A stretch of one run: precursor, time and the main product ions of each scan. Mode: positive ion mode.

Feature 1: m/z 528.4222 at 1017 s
```
102.126 | 104
528.421 | 999
```

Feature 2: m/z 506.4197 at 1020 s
```
88.115 | 204
102.128 | 35
116.144 | 769
506.419 | 999
```

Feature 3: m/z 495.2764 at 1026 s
```
88.120 | 23
374.934 | 54
413.267 | 999
495.270 | 234
```

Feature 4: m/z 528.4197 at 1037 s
```
88.113 | 19
102.128 | 240
443.129 | 166
468.217 | 171
528.418 | 999
```

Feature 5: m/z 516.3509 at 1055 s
```
88.115 | 26
102.128 | 14
359.199 | 53
359.219 | 13
516.348 | 999
```

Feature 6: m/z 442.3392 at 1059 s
```
60.085 | 18
88.114 | 297
102.130 | 194
116.141 | 110
187.063 | 124
259.975 | 164
269.078 | 74
311.998 | 160
313.154 | 360
337.974 | 125
338.033 | 540
357.145 | 470
379.994 | 44
381.897 | 44
381.979 | 177
382.018 | 265
424.034 | 140
442.338 | 999
```

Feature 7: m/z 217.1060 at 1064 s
```
98.977 | 136
135.002 | 191
156.983 | 17
157.024 | 69
217.105 | 999
```

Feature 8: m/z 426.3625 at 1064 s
```
88.111 | 375
288.935 | 72
325.220 | 76
336.856 | 154
347.950 | 39
354.873 | 277
365.985 | 80
426.356 | 999
```

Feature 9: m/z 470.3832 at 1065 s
```
88.114 | 194
380.876 | 65
409.990 | 81
470.383 | 999
```

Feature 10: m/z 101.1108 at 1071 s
```
55.064 | 28
56.060 | 361
59.065 | 375
84.087 | 258
84.095 | 199
101.113 | 999
```

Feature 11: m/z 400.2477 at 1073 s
```
88.111 | 140
100.123 | 28
121.062 | 192
165.095 | 36
238.920 | 22
271.142 | 140
271.156 | 630
383.276 | 999
400.244 | 227
```

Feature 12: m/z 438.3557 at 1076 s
```
100.112 | 109
256.968 | 143
257.966 | 58
438.360 | 999
```

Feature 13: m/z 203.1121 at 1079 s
```
82.996 | 101
83.003 | 51
101.009 | 168
143.017 | 200
143.054 | 999
143.063 | 133
203.115 | 265
```

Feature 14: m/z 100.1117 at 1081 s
```
53.046 | 39
55.058 | 999
83.088 | 778
100.114 | 827
```

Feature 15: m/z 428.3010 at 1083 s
```
88.084 | 14
88.111 | 83
89.063 | 14
100.114 | 254
102.132 | 65
271.154 | 162
428.298 | 999
```

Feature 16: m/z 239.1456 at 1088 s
```
127.082 | 999
163.071 | 283
194.930 | 619
```

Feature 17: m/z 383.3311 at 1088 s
```
98.973 | 60
112.923 | 235
114.934 | 86
130.933 | 630
154.930 | 100
158.963 | 51
172.944 | 53
172.980 | 477
172.994 | 88
174.923 | 133
174.969 | 53
190.989 | 84
202.961 | 143
202.974 | 306
216.974 | 208
218.943 | 179
219.015 | 328
240.985 | 63
256.967 | 161
262.921 | 261
262.929 | 163
262.962 | 98
278.957 | 235
321.020 | 72
322.984 | 434
323.000 | 422
338.997 | 637
383.332 | 999
```

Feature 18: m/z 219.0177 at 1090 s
```
98.976 | 729
158.993 | 229
159.033 | 999
```

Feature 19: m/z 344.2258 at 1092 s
```
98.987 | 347
174.990 | 367
215.031 | 147
250.996 | 238
327.008 | 717
327.080 | 999
327.202 | 397
344.229 | 357
```

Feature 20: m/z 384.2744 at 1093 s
```
209.123 | 75
227.124 | 52
255.116 | 340
255.134 | 74
323.987 | 207
324.012 | 155
339.996 | 127
384.276 | 999
```

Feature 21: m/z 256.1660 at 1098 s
```
105.035 | 88
133.086 | 75
163.072 | 55
239.145 | 999
239.163 | 216
```

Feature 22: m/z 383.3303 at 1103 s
```
112.922 | 327
130.934 | 275
159.036 | 135
172.942 | 70
172.986 | 141
190.995 | 111
200.937 | 152
201.007 | 76
216.959 | 118
218.948 | 79
219.093 | 119
257.002 | 43
260.969 | 86
322.975 | 312
322.991 | 999
```

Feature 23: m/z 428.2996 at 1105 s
```
88.119 | 108
100.111 | 176
100.119 | 23
102.129 | 192
271.146 | 50
428.296 | 999
```

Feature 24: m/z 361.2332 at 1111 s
```
98.976 | 82
154.929 | 33
216.947 | 44
238.913 | 20
240.987 | 999
256.939 | 116
257.001 | 90
258.930 | 21
258.999 | 69
275.016 | 38
278.955 | 22
301.000 | 23
301.013 | 23
301.047 | 149
361.238 | 441
```

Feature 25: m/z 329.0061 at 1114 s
```
80.975 | 68
98.985 | 999
174.993 | 559
176.997 | 321
250.985 | 48
250.998 | 299
252.997 | 817
312.167 | 53
```

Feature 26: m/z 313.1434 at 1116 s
```
65.040 | 39
91.056 | 711
149.023 | 836
184.109 | 342
205.074 | 103
205.088 | 447
228.889 | 73
239.076 | 186
294.918 | 124
313.143 | 999
```

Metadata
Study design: Rats selectively bred for low (LCR) or high (HCR) running capacity were sampled at rest or after 10 minutes of exercise. Mitochondria isolated from gastrocnemius muscle were profiled by lipidomics-style LC-MS. The design compares exercise versus rest and the two lines.
Sample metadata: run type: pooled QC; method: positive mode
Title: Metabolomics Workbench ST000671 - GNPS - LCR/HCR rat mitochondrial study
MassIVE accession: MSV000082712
